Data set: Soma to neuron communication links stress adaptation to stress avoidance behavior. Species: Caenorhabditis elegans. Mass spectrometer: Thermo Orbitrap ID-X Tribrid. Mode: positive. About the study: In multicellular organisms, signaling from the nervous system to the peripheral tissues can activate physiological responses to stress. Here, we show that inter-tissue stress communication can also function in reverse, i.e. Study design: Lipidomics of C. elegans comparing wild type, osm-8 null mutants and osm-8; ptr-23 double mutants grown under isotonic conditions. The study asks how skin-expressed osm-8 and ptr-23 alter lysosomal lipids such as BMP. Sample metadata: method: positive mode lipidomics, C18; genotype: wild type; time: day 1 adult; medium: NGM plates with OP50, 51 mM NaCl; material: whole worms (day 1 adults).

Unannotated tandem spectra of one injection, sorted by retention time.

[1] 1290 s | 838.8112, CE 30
strong (>30%): 103.0721 130.8785 426.3117 829.0125

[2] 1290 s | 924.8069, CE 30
strong (>30%): 924.8071
medium (5-30%): 300.0556 628.5384

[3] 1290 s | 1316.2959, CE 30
strong (>30%): 252.2618 321.0753 363.3635 384.1680 386.8310 397.6760 399.8227 433.2883 527.7620 550.4348 619.9358 1069.5889 1228.1768 1242.8783

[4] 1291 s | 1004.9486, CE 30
strong (>30%): 106.6987 182.4277 387.8644

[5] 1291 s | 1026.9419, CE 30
strong (>30%): 157.5821 176.3731 182.9415 591.3048

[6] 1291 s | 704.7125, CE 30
strong (>30%): 87.8799 103.0622 133.0859 136.0796 148.1278 307.2928

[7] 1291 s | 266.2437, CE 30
strong (>30%): 102.1274
weak (<5%): 69.0740 69.8973 196.9954

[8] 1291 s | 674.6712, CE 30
strong (>30%): 74.7681 76.2540 102.7646 105.1230 108.2810 133.0859 156.6039 294.0833

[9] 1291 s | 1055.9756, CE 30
strong (>30%): 301.9564 626.9794

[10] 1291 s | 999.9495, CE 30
strong (>30%): 111.6087 138.7767 204.1834 909.7153

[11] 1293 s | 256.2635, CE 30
strong (>30%): 256.2631
medium (5-30%): 83.0163 91.0064 194.0094

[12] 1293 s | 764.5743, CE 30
strong (>30%): 102.1275
weak (<5%): 106.1510

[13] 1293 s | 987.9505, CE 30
strong (>30%): 129.7514 141.6268 175.1628 198.3930 289.4357 590.8574

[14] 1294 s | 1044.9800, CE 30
strong (>30%): 422.1161 505.6009 674.9435

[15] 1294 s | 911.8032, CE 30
strong (>30%): 911.7958
medium (5-30%): 97.1018 121.8865 127.8372 143.1148 159.9166 173.9128 433.9806 576.3297 627.5341

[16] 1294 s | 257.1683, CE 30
strong (>30%): 257.1673
medium (5-30%): 69.8932 93.2780 133.6153 148.4639

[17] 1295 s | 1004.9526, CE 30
strong (>30%): 152.1833 170.0092 286.2913 328.9990

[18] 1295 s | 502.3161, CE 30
strong (>30%): 88.1120
medium (5-30%): 129.8608 447.9606 477.2910

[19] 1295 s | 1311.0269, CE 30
strong (>30%): 191.7194 563.0250 862.5256

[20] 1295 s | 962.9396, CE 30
strong (>30%): 102.1274
medium (5-30%): 103.1309 229.7733 392.0327 578.2264 647.5998 648.5949 662.6191 663.6163

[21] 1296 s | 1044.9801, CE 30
strong (>30%): 506.2710 529.8240 895.3674

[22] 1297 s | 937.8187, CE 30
strong (>30%): 120.9192 319.7647 937.8112

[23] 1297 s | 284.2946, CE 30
strong (>30%): 284.2945
medium (5-30%): 73.8954 76.6961 128.4984 199.0146

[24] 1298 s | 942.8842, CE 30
strong (>30%): 133.7075 179.2005 232.4832 492.1516

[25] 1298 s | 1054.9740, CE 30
strong (>30%): 162.5459 211.8094 299.8385

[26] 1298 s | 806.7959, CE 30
strong (>30%): 283.2665 311.2954 806.7906
medium (5-30%): 85.0721 184.0737

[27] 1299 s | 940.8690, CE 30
strong (>30%): 164.9149 354.0075 422.8067 432.8410 734.2035

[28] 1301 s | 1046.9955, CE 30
strong (>30%): 121.5853 152.8702 216.3403 285.6005 618.1489

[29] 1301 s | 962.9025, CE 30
strong (>30%): 102.1273 110.1055 121.1015 401.0201 604.5300 605.5413 619.5585 620.5621 649.6055 650.6111 663.6259 664.6293 665.6232 677.6426

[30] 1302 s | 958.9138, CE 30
strong (>30%): 466.9973 603.5416 617.5544 631.5698 645.5834 659.5978 661.6140
medium (5-30%): 482.8193 677.6985
